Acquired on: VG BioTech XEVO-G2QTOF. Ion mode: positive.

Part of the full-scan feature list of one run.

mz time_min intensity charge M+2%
526.270 4.62 3.5e2 - -
141.958 4.63 3.8e2 - -
388.163 4.63 3.6e2 1 -
133.103 4.63 5.0e2 - -
409.091 4.63 2.9e2 - -
111.023 4.63 6.2e2 - -
128.952 4.63 2.8e2 - -
231.051 4.64 3.1e2 - -
127.037 4.64 2.8e2 - -
388.158 4.64 4.1e2 - -
112.019 4.64 4.0e2 - -
182.984 4.64 3.4e2 - -
158.002 4.64 2.8e2 - -
503.180 4.65 3.2e2 - -
502.171 4.65 5.4e2 - -
158.006 4.65 2.9e2 - -
141.958 4.66 4.3e2 - -
647.125 4.66 4.9e2 - -
182.988 4.66 3.7e2 - -
502.184 4.66 4.0e2 - -
169.979 4.67 3.6e2 - -
130.967 4.67 5.4e2 - -
128.951 4.67 3.2e2 - -
336.150 4.67 2.9e2 - -
171.995 4.67 2.8e2 - -
592.188 4.67 4.8e2 1 -
184.986 4.67 3.0e2 - -
638.245 4.67 2.9e2 - -
279.095 4.68 3.4e2 - -
647.115 4.68 5.0e2 - -
467.097 4.68 3.9e2 - -
1202.384 4.68 3.0e2 - -
541.196 4.68 3.0e2 - -
631.136 4.68 3.0e2 - -
592.178 4.69 4.4e2 - -
222.098 4.69 4.2e2 - -
207.137 4.69 5.3e2 - -
182.986 4.70 3.8e2 - -
647.130 4.70 5.0e2 - -
207.140 4.71 5.2e2 - -
199.988 4.71 3.4e2 - -
207.064 4.71 5.9e2 - -
192.067 4.72 4.9e2 - -
207.143 4.72 3.7e2 - -
154.989 4.72 3.2e2 - -
113.962 4.72 2.7e2 - -
576.183 4.73 4.4e2 - -
158.003 4.74 4.2e2 - -
647.121 4.74 4.6e2 1 -
647.129 4.74 3.8e2 1 -
576.174 4.75 3.1e2 - -
156.966 4.75 2.9e2 - -
112.017 4.75 5.9e2 - -
205.124 4.75 3.8e2 - -
236.171 4.75 2.8e2 - -
207.072 4.76 4.2e2 - -
141.961 4.76 2.8e2 - -
199.989 4.77 3.0e2 - -
112.020 4.77 3.5e2 - -
236.166 4.78 3.1e2 - -
647.129 4.78 4.9e2 - -
171.992 4.80 3.0e2 - -
196.064 4.80 2.7e2 - -
171.994 4.81 2.7e2 - -
175.150 4.81 2.8e2 - -
128.951 4.81 3.6e2 - -
575.190 4.82 3.4e2 - -
207.069 4.82 2.9e2 - -
182.986 4.82 3.8e2 - -
575.175 4.83 3.4e2 - -
647.125 4.84 4.2e2 - -
141.958 4.84 3.9e2 - -
158.003 4.86 4.0e2 - -
182.987 4.86 3.7e2 - -
207.067 4.87 3.6e2 - -
182.984 4.87 3.8e2 - -
128.951 4.87 3.0e2 - -
113.963 4.88 3.4e2 - -
207.065 4.88 3.4e2 - -
171.993 4.88 3.1e2 - -
199.988 4.89 4.5e2 - -
647.112 4.90 2.7e2 - -
141.957 4.91 3.4e2 - -
199.991 4.91 2.9e2 - -
141.959 4.91 4.6e2 - -
575.173 4.91 4.5e2 - -
236.165 4.91 3.0e2 - -
112.018 4.92 6.4e2 - -
158.002 4.92 2.9e2 - -
171.995 4.92 2.8e2 - -
793.334 4.92 5.6e2 - -
649.287 4.93 5.1e2 - -
647.125 4.93 4.1e2 - -
317.049 4.93 3.6e2 - -
747.320 4.93 3.1e2 - -
631.142 4.93 3.2e2 - -
794.326 4.93 2.9e2 - -
279.094 4.93 2.8e2 - -
747.331 4.93 4.0e2 - -
335.062 4.94 5.6e2 - -
